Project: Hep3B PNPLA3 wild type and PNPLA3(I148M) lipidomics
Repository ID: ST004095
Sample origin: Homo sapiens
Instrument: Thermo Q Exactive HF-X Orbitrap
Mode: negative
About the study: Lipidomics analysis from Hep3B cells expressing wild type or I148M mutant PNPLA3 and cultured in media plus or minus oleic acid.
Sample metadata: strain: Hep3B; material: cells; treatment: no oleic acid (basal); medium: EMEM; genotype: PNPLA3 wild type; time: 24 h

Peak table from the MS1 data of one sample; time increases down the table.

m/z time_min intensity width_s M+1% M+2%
795.6355 18.58 6.1e4 34 - -
748.6458 18.60 2.9e5 4 41 -
248.9723 18.60 1.8e5 18 - -
916.7022 18.60 1.2e5 33 - -
1347.9250 18.61 6.6e4 11 - -
670.6284 18.61 5.3e4 4 - -
685.4644 18.61 4.8e4 9 85 -
1461.9022 18.63 5.7e4 9 94 -
1393.9145 18.64 2.1e5 10 82 -
890.6866 18.64 1.2e5 21 58 -
1529.8954 18.64 4.4e4 21 - -
917.7052 18.66 8.3e4 24 - -
860.5910 18.67 2.3e5 68 41 12
712.6381 18.67 1.5e5 6 43 -
676.6604 18.67 9.7e4 5 - -
763.6044 18.67 9.2e4 99 - -
739.6574 18.67 8.0e4 5 63 -
836.6444 18.67 7.1e4 5 - -
659.4541 18.67 4.7e4 19 - -
1435.9699 18.69 1.8e5 7 83 44
748.6186 18.69 5.7e4 63 - -
1533.9211 18.69 4.6e4 22 - -
1623.8911 18.69 4.3e4 9 102 -
1497.9755 18.70 8.1e4 10 98 -
698.4710 18.72 1.8e5 8 68 -
1487.9180 18.72 1.8e5 9 90 46
1555.9061 18.72 1.1e5 7 97 38
313.2385 18.72 4.2e4 100 - -
1481.9015 18.72 4.1e4 8 133 -
816.6070 18.72 4.0e4 26 - -
1011.8127 18.73 4.6e4 26 87 -
277.1445 18.75 4.2e4 63 - -
229.1078 18.76 4.7e4 12 - -
1692.8815 18.76 4.0e4 8 - -
1581.9201 18.79 1.2e5 10 85 47
839.6187 18.79 1.2e5 65 61 -
820.7407 18.79 9.4e4 6 - -
1649.9077 18.79 5.6e4 9 76 -
1499.9890 18.79 5.2e4 11 - -
1559.9322 18.79 4.7e4 9 75 -
587.4710 18.79 4.5e4 12 - -
1575.9005 18.79 4.1e4 7 91 -
623.5990 18.79 4.1e4 79 - -
1513.9339 18.81 1.9e5 10 87 53
711.4797 18.81 1.9e5 9 107 -
473.2825 18.81 1.3e5 46 38 -
481.3323 18.81 1.3e5 20 - -
737.5806 18.81 1.0e5 126 - -
846.7555 18.81 6.4e4 5 - -
720.5895 18.81 5.7e4 30 - -
1495.9603 18.81 5.4e4 16 71 -
1474.9815 18.82 2.3e5 13 - -
834.7566 18.82 8.7e4 6 66 -
1507.9147 18.82 5.6e4 11 103 66
221.1544 18.82 5.6e4 136 - -
1359.9318 18.82 4.3e4 7 - -
297.1622 18.82 4.1e4 50 - -
1386.9513 18.85 1.6e5 11 46 -
248.9724 18.86 1.8e5 15 - -
717.6113 18.86 4.2e4 76 - -
859.5880 18.89 3.8e5 103 - -
1385.9481 18.89 2.0e5 11 - -
724.4868 18.89 1.0e5 10 101 -
1407.9317 18.89 4.7e4 11 71 -
735.5819 18.91 2.3e5 136 - -
1539.9494 18.91 1.1e5 8 94 46
462.3225 18.91 5.1e4 25 - -
1433.9466 18.94 7.5e4 10 - -
724.6836 18.94 7.5e4 5 - -
1607.9369 18.94 7.2e4 8 87 -
248.9450 18.94 4.5e4 4 - -
629.4431 18.97 5.0e4 75 - -
1434.9508 19.00 6.5e4 10 - -
1475.9948 19.01 3.3e5 10 80 43
1498.9800 19.03 5.7e4 8 - -
566.5599 19.04 1.0e5 87 - -
1459.9625 19.04 6.3e4 10 80 51
736.6836 19.04 5.4e4 5 58 -
1437.9807 19.06 3.3e5 9 87 47
1347.9318 19.06 7.5e4 10 69 43
1373.9477 19.07 3.1e5 11 81 39
520.9100 19.07 2.2e5 11 - -
248.9723 19.08 1.9e5 15 - -
699.4786 19.08 9.1e4 8 85 -
248.9450 19.08 6.9e4 11 - -
249.0344 19.08 6.9e4 23 - -
1421.9460 19.10 3.2e5 11 80 -
846.7561 19.11 1.8e5 9 60 -
820.7404 19.11 1.2e5 5 73 -
1489.9341 19.11 1.0e5 12 77 -
552.5445 19.11 8.6e4 87 - -
1557.9218 19.11 6.4e4 17 63 50
822.7555 19.13 2.1e5 4 47 -
236.1052 19.13 6.6e4 49 - -
916.7573 19.13 5.5e4 5 - -
848.7707 19.14 3.0e5 5 56 17
712.4871 19.14 2.0e5 9 87 -
230.9859 19.14 4.7e4 29 - -
300.9197 19.14 4.6e4 19 - -
716.6164 19.16 4.6e4 78 - -
290.8656 19.16 4.3e4 43 - -
1515.9491 19.17 2.0e5 9 94 50
1583.9358 19.17 1.0e5 10 84 52
513.4516 19.17 1.0e5 89 43 -
1510.9394 19.17 4.5e4 11 83 -
285.2071 19.17 4.2e4 22 - -
1491.9428 19.17 4.0e4 13 - -
299.9190 19.19 3.4e5 98 - -
583.5302 19.19 2.6e5 95 - -
579.5723 19.19 1.7e5 99 46 -
736.5851 19.19 1.1e5 130 - -
610.5618 19.19 6.6e4 19 - -
1651.9222 19.19 5.3e4 10 86 -
565.5565 19.20 2.4e5 93 - -
770.5738 19.20 4.0e4 30 - -
214.3620 19.22 7.3e4 34 - -
525.4707 19.22 4.2e4 57 - -
1535.9451 19.22 4.1e4 8 88 79
482.3359 19.22 4.0e4 19 - -
499.4355 19.25 2.9e5 99 - -
556.5015 19.25 1.6e5 74 21 -
1541.9635 19.25 1.5e5 10 79 44
1609.9501 19.25 6.6e4 12 108 62
621.4757 19.25 4.7e4 20 - -
1677.9388 19.25 4.4e4 9 - -
293.1759 19.26 2.9e5 208 - -
725.4950 19.26 1.5e5 9 92 -
227.0922 19.26 4.4e4 121 - -
708.6884 19.28 8.9e4 4 - -
555.4985 19.29 3.3e5 112 - -
248.9723 19.29 1.9e5 4 - -
611.5618 19.29 1.8e5 93 55 -
1294.1267 19.29 7.0e4 4 75 36
862.6848 19.29 5.8e4 5 66 -
1387.9635 19.31 4.8e4 16 - -
248.8854 19.32 4.6e4 24 - -
1413.9794 19.33 1.8e5 11 106 55
715.6131 19.35 8.6e4 108 - -
1388.9670 19.35 4.4e4 13 59 -
597.5459 19.36 5.1e4 97 - -
1478.0096 19.38 1.7e5 11 82 47
1439.9958 19.39 2.9e5 9 83 39
1461.9777 19.41 5.4e4 8 76 57
848.7720 19.42 1.0e5 4 50 -
822.7564 19.44 8.7e4 5 - -
249.0320 19.44 6.7e4 19 - -
738.5833 19.44 4.6e4 22 - -
1013.8263 19.47 4.8e4 24 75 -
1466.0135 19.48 6.6e4 8 79 43
1592.3760 19.50 5.5e4 5 129 79
1349.9478 19.51 5.6e4 9 55 -
687.4846 19.51 4.0e4 6 - -
1375.9643 19.53 2.2e5 11 80 40
995.8767 19.53 1.9e5 5 70 23
1063.8645 19.54 5.3e4 5 78 -
214.3634 19.56 5.4e4 14 - -
1475.9920 19.57 1.7e5 13 - -
1518.9671 19.57 5.2e4 11 - -
744.5980 19.57 5.0e4 137 - -
1294.1249 19.57 4.3e4 4 82 -
1476.9966 19.61 1.6e5 11 - -
1517.9631 19.61 6.3e4 11 - -
1543.9809 19.61 5.1e4 14 103 -
229.9054 19.64 7.9e4 104 - -
1585.9500 19.64 5.0e4 9 - -
584.5332 19.66 1.2e5 93 - -
488.8927 19.66 6.3e4 10 - -
229.1443 19.66 4.4e4 68 - -
229.9370 19.66 4.3e4 22 - -
265.1479 19.66 4.2e4 106 - -
348.9541 19.67 1.3e5 13 - -
248.9844 19.67 7.5e4 6 - -
918.7173 19.67 4.8e4 31 - -
1481.0285 19.67 4.5e4 11 - -
532.9427 19.67 4.1e4 16 - -
875.7901 19.67 4.1e4 6 - -
248.9481 19.69 2.2e5 11 - -
286.0269 19.69 1.8e5 12 - -
362.9412 19.69 1.4e5 9 - -
336.9417 19.69 8.2e4 6 - -
248.9361 19.69 7.8e4 10 - -
248.9888 19.69 7.7e4 10 - -
248.9275 19.69 6.7e4 5 - -
298.9573 19.69 6.4e4 12 - -
368.8895 19.69 5.6e4 12 - -
726.5026 19.69 5.6e4 13 84 -
396.9675 19.69 5.5e4 10 - -
713.4948 19.69 5.2e4 17 93 -
453.9259 19.69 5.1e4 11 - -
266.9321 19.69 5.1e4 6 - -
330.9933 19.69 4.4e4 8 - -
210.9688 19.69 4.4e4 9 - -
443.3726 19.69 4.3e4 10 - -
294.9821 19.69 4.0e4 13 - -
248.9751 19.70 2.2e5 9 - -
248.8853 19.70 1.9e5 9 - -
249.0294 19.70 1.8e5 6 - -
238.9317 19.70 1.5e5 25 - -
248.9407 19.70 9.3e4 11 - -
250.1083 19.70 9.0e4 8 - -
